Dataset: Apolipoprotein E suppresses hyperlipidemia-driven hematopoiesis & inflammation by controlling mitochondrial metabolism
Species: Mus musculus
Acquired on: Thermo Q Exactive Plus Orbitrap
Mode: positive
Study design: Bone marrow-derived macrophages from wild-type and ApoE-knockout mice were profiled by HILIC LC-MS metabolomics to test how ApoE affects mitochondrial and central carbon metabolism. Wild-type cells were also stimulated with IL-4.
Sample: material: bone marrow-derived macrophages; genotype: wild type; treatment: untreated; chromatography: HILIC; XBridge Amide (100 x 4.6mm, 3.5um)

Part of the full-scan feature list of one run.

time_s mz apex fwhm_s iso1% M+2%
292 81.0448 6.3e6 43 - -
294 83.0604 1.4e7 7 - -
298 83.0603 1.4e7 19 - -
298 239.1753 2.4e6 60 - -
301 105.0423 2.9e6 10 - -
304 170.0812 5.7e6 7 - -
306 64.0159 3.2e6 68 - -
313 83.0604 1.5e7 56 - -
313 170.0811 9.9e6 14 8 -
318 79.9897 3.9e6 10 3 -
320 208.1543 5.0e6 36 9 -
337 79.9897 4.1e6 32 - -
337 64.0160 4.0e6 46 2 -
337 105.0423 3.8e6 53 4 -
339 81.0448 5.5e6 27 - -
340 202.1801 3.4e7 14 12 -
340 171.1492 3.2e6 17 9 -
340 181.0284 2.6e6 46 6 -
345 167.0928 2.2e6 14 7 -
362 81.0448 2.6e6 7 - -
373 83.0603 7.1e6 9 - -
376 83.0603 9.3e6 17 - -
398 114.0660 1.9e7 17 5 -
398 81.0446 3.6e6 79 - -
400 83.0602 1.0e7 34 - -
410 246.1696 2.9e6 17 12 -
412 170.0809 1.4e7 9 8 -
412 158.1537 1.0e7 7 9 -
417 74.0963 2.5e6 5 9 -
420 74.0963 5.9e6 5 4 -
436 232.1541 2.0e6 17 10 -
440 166.0861 3.2e7 7 - -
441 104.1049 4.6e6 15 - -
443 83.0603 8.2e6 22 - -
443 188.0703 2.0e6 15 11 -
445 205.0969 7.5e6 15 13 -
446 166.0860 4.5e7 10 9 -
446 120.0806 5.8e6 17 10 -
448 104.1067 5.9e8 7 6 -
448 148.1136 8.8e6 8 5 -
